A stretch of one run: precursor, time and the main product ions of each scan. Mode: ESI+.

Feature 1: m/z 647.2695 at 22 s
205.0952; 0.06
298.1050; 0.04
299.1035; 0.03
299.1389; 0.04
315.0975; 0.10
315.1336; 0.22
331.1281; 0.05
333.1077; 0.09
341.1133; 0.05
347.1599; 0.08
424.1501; 0.04
425.1317; 0.06
442.1605; 0.05
443.1425; 0.11
468.1787; 0.05
511.1999; 0.05
529.2039; 0.13
547.2204; 0.05
587.2153; 0.12
615.2443; 0.17
629.2268; 0.34
647.2690; 1.00

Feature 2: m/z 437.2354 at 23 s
112.8960; 0.03
114.8922; 0.08
116.8915; 0.05
136.9390; 0.02
166.9501; 0.02
191.0387; 0.02
191.9801; 0.02
272.8235; 0.06
280.8976; 0.03
281.0117; 0.06
294.8773; 0.06
295.0247; 0.02
338.9912; 0.09
339.0650; 0.04
354.8713; 0.03
354.8939; 0.02
354.9749; 0.04
355.1165; 0.02
377.1137; 0.03
393.2135; 0.04
400.9458; 0.02
437.2345; 1.00

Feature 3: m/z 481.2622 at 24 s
120.9661; 0.01
136.9400; 1.00
202.9691; 0.06
218.9432; 0.69
234.9169; 0.20
284.9727; 0.07
300.9468; 0.60
316.9213; 0.65
317.9262; 0.01
382.9495; 0.11
398.9248; 0.10
481.2621; 0.09

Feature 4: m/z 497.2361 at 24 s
136.9399; 0.77
202.9687; 0.01
218.9433; 0.49
219.9452; 0.01
234.9171; 0.35
300.9468; 0.21
301.9503; 0.01
316.9212; 0.61
317.9246; 0.02
332.8956; 0.12
398.9243; 0.19
414.8978; 0.04
497.2369; 1.00

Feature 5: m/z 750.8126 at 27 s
112.8953; 0.12
136.9393; 0.13
218.9422; 0.13
234.9163; 0.14
276.9006; 0.09
292.8750; 0.83
300.9445; 0.10
308.8497; 0.10
316.9194; 0.29
332.8932; 0.08
390.8530; 0.09
456.8801; 0.22
472.8552; 0.50
488.8291; 0.18
496.9010; 0.11
554.8577; 0.40
570.8320; 0.47
586.8096; 0.08
594.8773; 0.07
652.8378; 0.41
652.9792; 0.07
750.8126; 1.00

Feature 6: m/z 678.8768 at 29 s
166.9496; 0.15
176.8730; 0.50
220.9434; 0.46
225.0208; 0.15
299.1410; 0.22
300.9467; 0.20
318.8879; 0.27
318.9217; 0.23
340.8776; 0.19
400.8952; 0.31
416.8623; 0.16
425.1349; 0.63
498.8748; 0.17
498.8951; 0.20
498.9876; 0.23
499.1286; 0.29
514.9734; 0.23
580.8719; 0.15
580.9059; 0.68
581.0086; 0.56
618.8396; 0.57
678.8710; 1.00

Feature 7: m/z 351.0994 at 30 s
104.9941; 0.04
112.8943; 0.03
186.9934; 0.09
197.0796; 0.03
211.1090; 0.03
219.1819; 0.01
222.9864; 0.01
252.8593; 0.01
252.9191; 0.03
268.9976; 0.10
269.0750; 0.05
291.0727; 0.03
291.1165; 0.01
291.1550; 0.01
291.1955; 0.03
333.2078; 0.01
333.2296; 0.02
351.0992; 1.00

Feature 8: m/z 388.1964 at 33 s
69.0360; 0.04
77.0394; 0.03
79.0551; 0.02
94.0753; 0.02
104.0560; 0.02
105.0702; 1.00
106.0734; 0.62
111.0453; 0.02
119.0501; 0.03
121.0647; 0.08
122.0692; 0.07
127.0389; 0.02
129.0544; 0.04
147.0635; 0.03
241.1830; 0.02
259.1884; 0.02
268.1254; 0.02
282.1040; 0.04
353.2243; 0.02
370.1785; 0.03
371.0941; 0.02
371.3143; 0.09

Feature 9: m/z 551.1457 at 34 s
453.1664; 1.00
469.1624; 0.02

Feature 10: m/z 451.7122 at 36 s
221.1508; 0.32
231.1196; 0.16
392.1551; 0.21
415.3555; 0.65
416.3253; 0.65
434.3322; 0.22
435.1797; 0.66
435.3255; 0.44
439.2072; 1.00

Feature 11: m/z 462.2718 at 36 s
119.0858; 0.28
120.0895; 0.14
121.0928; 0.05
133.0657; 0.03
134.0640; 0.03
135.0797; 0.10
136.0835; 0.12
137.0873; 0.01
137.0948; 0.01
147.0658; 0.01
149.0673; 0.01
271.2030; 0.01
281.1465; 0.02
282.1460; 0.02
283.1410; 0.03
297.1232; 0.02
341.0176; 0.03
359.0284; 0.01
416.2134; 0.08
417.2165; 0.44
445.2979; 0.02
462.2752; 1.00

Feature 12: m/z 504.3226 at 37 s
88.0770; 0.09
88.1135; 0.46
89.0807; 0.07
89.1162; 0.14
90.0790; 0.01
90.0985; 0.01
119.0855; 0.08
120.0900; 0.03
121.0918; 0.02
135.0813; 0.02
136.0834; 0.04
282.1398; 0.01
383.9669; 0.02
401.9776; 0.02
415.2096; 0.03
417.2218; 0.10
438.1996; 0.07
443.9915; 0.06
487.2290; 0.03
487.2423; 0.01
487.3447; 0.03
504.3221; 1.00

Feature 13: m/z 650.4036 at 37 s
119.0855; 0.07
135.0777; 0.02
203.1445; 0.02
219.1743; 0.91
337.1016; 0.01
397.1935; 0.02
415.2097; 0.21
437.1862; 0.01
453.1630; 0.05
454.1674; 0.04
650.4031; 1.00

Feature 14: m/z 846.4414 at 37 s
119.0858; 0.15
135.0805; 0.04
281.1385; 0.08
295.1176; 0.02
397.2010; 0.02
415.2123; 1.00
432.2386; 0.46
846.4428; 0.16

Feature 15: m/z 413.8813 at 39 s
88.0764; 0.02
88.1169; 0.04
91.0538; 0.02
100.1133; 0.02
107.0886; 0.04
115.0576; 0.03
117.0676; 0.01
119.0857; 1.00
120.0879; 0.09
133.0649; 0.10
134.0696; 0.03
135.0806; 0.07
149.0595; 0.01
173.1373; 0.01
280.1230; 0.04
285.1434; 0.02
353.0284; 0.06
354.0336; 0.16
379.2019; 0.04
379.2844; 0.02
396.1811; 0.07
397.2015; 0.12

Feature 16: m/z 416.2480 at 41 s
91.0546; 0.03
107.0856; 0.01
115.0540; 0.01
117.0697; 0.02
118.0729; 0.01
119.0853; 1.00
120.0886; 0.70
133.0642; 0.03
134.0676; 0.01
135.0799; 0.05
136.0833; 0.03
282.1410; 0.01
296.1204; 0.01
398.2035; 0.01

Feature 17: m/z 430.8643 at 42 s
97.0646; 0.03
105.0695; 0.02
107.0849; 0.02
119.0847; 0.25
120.0882; 0.10
129.0541; 0.04
133.0640; 1.00
133.1005; 0.03
135.0794; 0.09
147.0653; 0.04
151.0738; 0.06
177.1261; 0.03
269.1883; 0.07
279.1221; 0.18
281.1367; 0.02
297.1324; 0.64
367.3001; 0.06
377.2845; 0.10
395.2930; 0.30
413.3069; 0.16
414.1980; 0.11
415.2100; 0.08

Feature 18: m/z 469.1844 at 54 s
100.1135; 0.01
101.1156; 0.01
119.0868; 0.01
124.9988; 0.02
184.0729; 0.12
185.0760; 0.05
239.1496; 0.01
314.1254; 0.01
332.1314; 0.04
378.0961; 0.02
387.1566; 0.01
388.1947; 0.02
395.1028; 0.02
396.1063; 0.06
415.3446; 0.01
428.1448; 0.01
434.1560; 0.02
434.3331; 0.01
451.3525; 0.04
452.1698; 0.25
452.3683; 0.03
469.1880; 1.00

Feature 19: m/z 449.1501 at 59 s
83.0485; 0.03
133.0654; 0.05
147.1143; 0.03
151.0161; 0.02
163.0158; 0.03
175.0122; 0.02
260.9916; 0.03
260.9991; 0.02
333.2782; 0.02
337.0236; 0.44
355.0363; 0.02
389.1974; 0.02
389.3458; 0.08
391.1616; 0.05
393.0868; 1.00
395.3304; 0.04
403.3566; 0.06
413.3088; 0.03
413.3416; 0.17
431.3120; 0.03
431.3515; 0.26
449.1496; 0.93

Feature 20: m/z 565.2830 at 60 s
59.0635; 0.06
104.1065; 0.04
146.9800; 0.05
193.0689; 0.02
265.1303; 0.02
483.1914; 0.05
487.3060; 0.06
491.2988; 0.01
505.1437; 0.07
505.2392; 0.22
505.2855; 0.04
505.3201; 0.28
505.3703; 0.02
506.2379; 1.00
509.2094; 0.04
509.2325; 0.02
523.3325; 0.03
547.3593; 0.03
547.4270; 0.02
548.2758; 0.10

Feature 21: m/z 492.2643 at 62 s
88.1133; 0.60
104.1075; 0.26
184.0733; 1.00
251.0470; 0.08
251.0548; 0.14
270.1830; 0.06
287.2441; 0.06
307.1081; 0.19
363.1694; 0.91
392.2914; 0.10
397.0718; 0.10
414.3473; 0.07
419.2369; 0.46
432.2208; 0.07
433.2209; 0.44
456.3469; 0.15
474.2956; 0.19
474.3633; 0.30
475.2313; 0.10
475.2912; 0.66
475.3052; 0.48
492.2668; 0.77

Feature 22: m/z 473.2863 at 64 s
59.0626; 1.00
131.0826; 0.02
184.0709; 0.02
201.1618; 0.02
341.2463; 0.03
391.1900; 0.03
413.3488; 0.03
419.3342; 0.02
437.3345; 0.02
455.3510; 0.07
471.7385; 0.06

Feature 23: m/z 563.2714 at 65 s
59.0638; 0.09
124.9986; 0.03
184.0752; 0.13
503.1279; 0.10
503.2386; 0.13
503.3008; 0.16
521.3209; 0.20
545.4240; 0.16
563.2713; 1.00

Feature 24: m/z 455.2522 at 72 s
59.0623; 0.79
119.0856; 0.30
123.1151; 0.03
237.1838; 0.08
335.1541; 0.05
357.2686; 0.03
377.3425; 0.13
391.3580; 0.15
392.2953; 0.11
395.3489; 0.24
401.3398; 0.38
419.3516; 0.10
437.3481; 0.38
455.2518; 1.00

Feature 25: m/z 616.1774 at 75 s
100.1138; 0.01
104.1079; 0.02
133.0875; 0.01
215.1294; 0.02
319.1735; 0.01
339.2924; 0.01
483.2494; 0.02
498.1568; 0.02
499.2194; 0.03
513.1503; 0.02
513.1935; 0.01
542.3267; 0.13
557.1680; 0.18
558.2937; 0.14
566.3226; 0.02
586.3046; 0.02
614.1802; 0.01
616.1772; 1.00

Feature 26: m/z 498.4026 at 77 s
89.0621; 0.06
124.9999; 0.01
133.0845; 0.11
177.1119; 0.07
184.0706; 0.06
195.1306; 0.03
221.1402; 0.05
239.1470; 0.03
283.1777; 0.05
287.2598; 0.02
295.2282; 0.01
299.1550; 0.02
327.2014; 0.51
372.9679; 0.04
390.9814; 0.04
399.2051; 0.01
399.2513; 0.03
399.2713; 0.02
437.3428; 0.01
481.3732; 0.17
498.3989; 1.00

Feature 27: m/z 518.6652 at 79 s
104.1073; 0.26
125.0026; 0.08
184.0725; 1.00
299.2564; 0.06
381.2953; 0.18
437.2096; 0.10
458.2387; 0.15
459.2422; 0.55
473.2095; 0.31
500.3141; 0.21
500.3718; 0.10
504.3495; 0.16

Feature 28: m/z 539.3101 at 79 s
86.0985; 0.02
104.1083; 0.12
184.0708; 0.03
240.0980; 0.03
319.1926; 0.06
337.2718; 0.04
379.2879; 0.01
439.1945; 0.02
455.1900; 0.08
473.1979; 0.01
479.1815; 0.03
485.4000; 0.01
486.3815; 0.01
500.7721; 0.01
502.2599; 0.03
502.3303; 0.22
503.3354; 0.03
503.4114; 0.05
504.4125; 0.04
509.7764; 0.04
521.4221; 0.06
539.3139; 1.00

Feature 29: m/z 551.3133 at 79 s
59.0644; 0.02
104.1083; 0.12
105.1084; 0.02
161.0179; 0.03
162.9475; 0.02
184.0753; 0.02
296.0514; 0.02
319.1964; 0.04
337.2043; 0.02
343.1949; 0.07
355.2220; 0.03
368.2808; 0.02
390.3368; 0.02
448.2502; 0.04
455.1854; 0.04
479.1894; 0.06
492.2782; 0.09
502.2583; 0.02
502.3284; 0.05
521.7797; 0.08
526.3301; 0.09
551.3141; 1.00

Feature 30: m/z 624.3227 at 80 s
104.1073; 0.44
105.1114; 0.06
146.9816; 0.02
203.0070; 0.01
203.0172; 0.02
262.0818; 0.03
319.1894; 0.01
337.2763; 0.03
461.2038; 0.29
483.2495; 0.41
503.1843; 0.06
507.2532; 0.06
521.2111; 0.03
542.3226; 1.00
564.2405; 0.03
564.3050; 0.11
566.3214; 0.09
607.4677; 0.01
624.3221; 0.91

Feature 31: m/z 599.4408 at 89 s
104.1074; 0.11
146.9825; 0.01
184.0733; 0.01
257.2502; 0.01
273.1780; 0.01
313.2746; 0.03
415.2588; 0.01
496.1805; 0.01
518.3324; 0.02
525.3202; 0.01
581.3511; 0.02
582.2548; 0.01
599.4402; 1.00

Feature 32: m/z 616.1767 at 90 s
146.9801; 0.01
203.0088; 0.05
313.2788; 0.02
441.1760; 0.01
453.3624; 0.01
469.3554; 0.03
475.2241; 0.02
483.2574; 0.03
498.1488; 0.01
499.2204; 0.03
513.1402; 0.02
513.1893; 0.05
513.2119; 0.06
518.3194; 0.10
534.2950; 0.11
542.3321; 0.02
556.3494; 0.01
557.1630; 0.13
558.3117; 0.02
581.4054; 0.02
598.4517; 0.02
616.1788; 1.00

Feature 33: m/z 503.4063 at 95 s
104.1064; 0.08
105.0683; 0.02
119.0871; 0.05
124.9996; 0.24
161.0211; 0.03
166.0625; 0.09
184.0725; 0.71
313.2749; 0.13
314.2775; 0.08
315.2702; 0.02
320.2923; 0.03
359.2070; 0.06
362.2743; 0.02
369.2731; 0.05
400.2523; 0.08
419.2632; 0.07
443.2755; 0.03
444.2767; 0.42
467.3889; 0.14
485.4020; 0.10
486.3499; 0.09
503.4103; 1.00

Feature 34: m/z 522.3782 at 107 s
60.0830; 0.02
86.0978; 0.05
104.1078; 0.26
125.0000; 0.08
166.0621; 0.02
184.0732; 1.00
258.1107; 0.04
339.2902; 0.07
445.2716; 0.03
504.3455; 0.51
520.6780; 0.05

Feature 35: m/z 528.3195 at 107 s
86.0970; 0.03
104.1077; 0.22
124.9992; 0.04
161.0183; 0.04
184.0739; 0.25
313.2741; 0.03
339.2889; 0.13
345.2982; 0.05
387.2891; 0.06
425.2640; 0.11
431.1852; 0.03
457.2047; 0.07
469.2907; 0.78
475.2100; 0.03
478.3303; 0.09
487.2049; 0.03
498.7888; 0.05
504.2792; 0.02
504.3456; 0.09
510.2940; 0.03
526.6271; 0.03
528.3236; 1.00

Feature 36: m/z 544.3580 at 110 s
86.0980; 0.02
104.1083; 0.13
146.9820; 0.07
339.2906; 0.09
441.2386; 0.02
485.2654; 1.00
542.5903; 0.02

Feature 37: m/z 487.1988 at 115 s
135.1147; 0.01
219.0550; 0.15
353.1272; 0.09
406.3776; 0.01
428.2793; 0.01
434.3737; 0.01
444.2758; 0.01
469.4020; 0.02
485.6703; 0.01
487.2006; 1.00

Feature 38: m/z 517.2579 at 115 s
105.0712; 0.05
119.0497; 0.03
119.0860; 0.54
133.0666; 0.11
229.0783; 0.03
307.1170; 0.06
328.2889; 0.02
383.1856; 0.04
397.1613; 0.05
397.2042; 0.03
414.2690; 0.06
458.2928; 0.22
459.2468; 0.07
499.3808; 0.02
502.3227; 0.03
515.7166; 0.02
515.7422; 0.02
517.2593; 1.00

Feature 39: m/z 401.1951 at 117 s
85.0302; 0.02
161.1300; 0.01
161.1417; 0.01
284.2661; 0.05
319.1938; 0.02
334.2810; 0.01
337.2070; 0.01
341.0915; 0.08
341.1843; 0.08
359.1888; 0.01
383.2882; 0.03
401.1958; 1.00

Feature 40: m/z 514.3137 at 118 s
100.1130; 0.06
119.0857; 0.05
184.0735; 0.02
186.0797; 0.02
250.9844; 0.02
291.1512; 0.02
415.2104; 0.04
433.4054; 0.02
443.3878; 0.02
451.4046; 0.01
457.1519; 0.24
457.1978; 0.01
458.1551; 1.00
461.4006; 0.02
475.2109; 0.03
479.3924; 0.01
483.7779; 0.01
485.2890; 0.01
492.3412; 0.02
497.4386; 0.02
497.4574; 0.01
514.3170; 0.46

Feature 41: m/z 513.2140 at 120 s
104.1066; 0.01
105.1103; 0.01
184.0718; 0.09
185.0755; 0.05
186.0774; 0.06
187.0817; 0.02
250.9806; 0.01
393.1768; 0.02
457.1506; 1.00
460.3839; 0.02
478.3957; 0.01
495.3513; 0.09
495.4140; 0.01
496.3967; 0.01
511.6933; 0.02
513.2133; 0.30

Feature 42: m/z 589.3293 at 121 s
59.0619; 0.19
100.1120; 0.01
104.1058; 0.01
119.0841; 0.01
337.2329; 0.01
433.1493; 0.01
504.3373; 0.01
529.2781; 0.01
529.3196; 0.01
531.2638; 0.01
571.4296; 0.01
587.4479; 0.01
589.3267; 1.00

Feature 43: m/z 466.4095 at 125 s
133.0859; 0.07
133.1005; 0.04
135.1165; 0.05
213.0477; 0.06
239.1470; 0.24
259.0142; 0.09
260.0133; 0.06
269.2275; 0.07
279.2299; 0.16
283.1758; 0.05
284.1808; 0.09
305.2496; 0.06
357.2798; 0.05
389.3386; 0.10
393.0883; 0.06
395.3295; 0.06
403.3579; 0.76
413.3420; 0.56
421.3543; 0.07
431.3510; 0.67
449.3620; 0.52
466.4086; 1.00

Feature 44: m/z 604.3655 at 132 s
74.0977; 0.15
119.0840; 0.01
146.9818; 0.04
184.0736; 0.01
341.3045; 0.04
363.2897; 0.01
397.2153; 0.01
441.3241; 0.01
460.2533; 0.01
471.2932; 0.01
485.2668; 0.01
487.2783; 0.15
530.3524; 0.01
531.2759; 0.03
544.3326; 0.01
546.3532; 0.35
551.4438; 0.01
586.3710; 0.01
587.4274; 0.02
602.4288; 0.01
604.3629; 1.00

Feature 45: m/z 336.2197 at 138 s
135.1161; 0.02
149.0234; 0.15
151.0970; 0.04
295.1945; 1.00
301.2953; 0.05
313.2057; 0.43
313.2299; 0.02
319.2898; 0.03
331.2177; 0.06

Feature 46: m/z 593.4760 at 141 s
277.2198; 0.02
279.2298; 0.02
295.2267; 0.01
389.3455; 0.02
391.3533; 0.02
403.3690; 0.02
461.3574; 0.01
462.3790; 0.01
463.3006; 0.01
463.3452; 0.02
473.3486; 0.01
475.3743; 0.01
533.3476; 0.03
539.4503; 0.04
540.4420; 0.03
557.4542; 0.08
558.4612; 0.09
563.3301; 0.02
575.4677; 0.16
576.4728; 0.05
589.4282; 0.14
593.4747; 1.00

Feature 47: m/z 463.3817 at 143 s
342.0183; 0.02
403.2149; 1.00
417.3784; 0.06
421.2220; 0.02
427.3514; 0.07
428.3075; 0.02
430.0946; 0.04
445.3637; 0.12
445.3833; 0.02
463.3772; 0.84

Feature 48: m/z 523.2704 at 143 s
59.0638; 0.13
104.1056; 0.06
184.0728; 1.00
185.0787; 0.18
263.2354; 0.04
275.2675; 0.04
327.2035; 0.15
331.1426; 0.20
341.3127; 0.05
363.2833; 0.05
371.3163; 0.05
403.2171; 0.47
463.2218; 0.15
463.2794; 0.11
463.3081; 0.08
469.3892; 0.08
487.4153; 0.28
505.3505; 0.40
505.4223; 0.38
506.3632; 0.27
521.6994; 0.06
523.2707; 0.64

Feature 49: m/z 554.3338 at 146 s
104.1081; 0.22
105.1130; 0.02
203.0089; 0.08
206.0564; 0.02
262.0795; 0.07
321.0302; 0.02
341.3058; 0.02
377.0933; 0.05
384.1876; 0.02
402.0431; 0.02
420.2050; 0.04
447.2254; 0.03
487.2757; 0.02
496.3399; 0.01
502.7827; 0.02
506.2894; 0.05
506.3513; 0.02
524.8026; 0.02
537.1993; 0.05
537.4449; 0.02
546.3492; 0.02
554.3359; 1.00

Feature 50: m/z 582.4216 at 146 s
104.1078; 0.03
184.0737; 0.11
300.2902; 0.02
441.7654; 0.07
506.3600; 0.07
524.3724; 1.00
582.4252; 0.11

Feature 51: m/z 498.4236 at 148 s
89.0607; 0.06
90.0628; 0.02
91.0640; 0.02
133.0857; 0.12
134.0889; 0.06
135.0901; 0.03
177.1119; 0.04
178.1160; 0.03
179.1151; 0.03
184.0730; 0.05
186.0766; 0.01
195.1221; 0.01
239.1472; 0.01
283.1763; 0.16
284.1792; 0.28
285.1806; 0.35
344.9408; 0.01
372.9718; 0.04
462.4014; 0.02
480.3355; 0.03
481.4009; 0.20
498.4272; 1.00

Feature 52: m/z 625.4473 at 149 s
104.1064; 0.02
184.0738; 0.01
459.2282; 0.01
524.3738; 0.12
524.4070; 0.01
525.3775; 0.02
546.3474; 0.01
563.3258; 0.01
595.8450; 0.01
607.4904; 0.01
623.4185; 0.01
625.4491; 1.00

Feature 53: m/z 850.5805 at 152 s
104.1070; 0.02
184.0725; 0.01
302.0772; 0.01
465.2360; 0.16
487.2793; 0.14
546.3530; 0.57
568.3344; 0.08
667.4508; 0.01
747.4713; 0.01
791.4489; 0.02
850.5886; 1.00

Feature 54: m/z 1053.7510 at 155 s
147.1154; 0.01
163.0128; 0.01
175.0118; 0.02
239.0453; 0.01
295.1099; 0.01
337.0237; 0.30
393.0868; 0.28
469.1199; 0.24
525.1830; 0.74
530.3754; 0.04
530.4071; 0.01
546.3513; 0.01
581.2452; 1.00
637.3082; 0.36
659.2858; 0.01
735.2713; 0.01
735.7747; 0.02
993.6027; 0.04
1053.7451; 0.73

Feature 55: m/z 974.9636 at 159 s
525.1801; 0.02
581.2441; 0.15
582.2466; 0.03
637.3068; 1.00
638.3095; 0.26
639.3128; 0.02
640.3167; 0.01
654.3326; 0.17
655.3353; 0.03
659.2889; 0.79
660.2919; 0.14
966.4484; 0.03
966.9513; 0.02
972.3179; 0.02
974.9596; 0.64

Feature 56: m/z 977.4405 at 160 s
659.2872; 1.00
659.7886; 0.03
660.2918; 0.21
977.4391; 0.70

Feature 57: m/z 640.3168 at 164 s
147.1165; 0.01
337.0256; 0.04
338.0264; 0.01
339.0294; 0.02
340.0325; 0.01
393.0883; 0.03
394.0917; 0.01
395.0936; 0.02
396.0959; 0.01
469.1205; 0.02
470.1252; 0.01
471.1213; 0.01
472.1273; 0.02
525.1831; 0.05
526.1842; 0.01
527.1882; 0.06
528.1906; 0.10
581.2456; 0.05
582.2465; 0.01
583.2505; 0.12
584.2533; 0.43
640.3168; 1.00

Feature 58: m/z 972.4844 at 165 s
337.0255; 0.01
393.0863; 0.02
469.1205; 0.01
525.1813; 0.04
581.2449; 0.17
582.2465; 0.02
637.3074; 1.00
638.3115; 0.19
654.3342; 0.28
655.3374; 0.06
972.4878; 0.18

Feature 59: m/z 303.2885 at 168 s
57.0709; 0.11
89.0581; 0.21
107.0697; 0.92
285.1561; 1.00

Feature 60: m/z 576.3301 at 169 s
119.0853; 0.36
133.0649; 0.07
184.0736; 0.02
235.1490; 0.02
237.1630; 0.01
243.1023; 0.02
263.1278; 0.13
307.1177; 0.04
397.2014; 0.12
411.1815; 0.05
531.2751; 1.00
540.4489; 0.02
558.4635; 0.07
576.3332; 0.41

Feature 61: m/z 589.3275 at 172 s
59.0628; 0.34
553.2560; 0.01
571.4695; 0.01
587.4368; 0.02
589.3278; 1.00

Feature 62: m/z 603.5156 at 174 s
305.2664; 0.01
321.2595; 0.02
323.2774; 0.26
325.2726; 0.02
525.4733; 0.01
543.1733; 0.01
543.3805; 0.03
544.2697; 0.01
561.3792; 0.01
562.2346; 0.02
567.4779; 0.01
585.4448; 0.01
585.4842; 0.03
603.5155; 1.00

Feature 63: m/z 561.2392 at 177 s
307.2617; 0.01
501.2987; 0.01
502.2977; 0.06
525.4720; 0.01
543.4716; 0.01
543.4880; 0.01
559.4365; 0.02
561.2378; 1.00

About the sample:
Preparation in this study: Serum lipid extraction.
Run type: pooled QC
Method: LC-QTOF positive mode
Data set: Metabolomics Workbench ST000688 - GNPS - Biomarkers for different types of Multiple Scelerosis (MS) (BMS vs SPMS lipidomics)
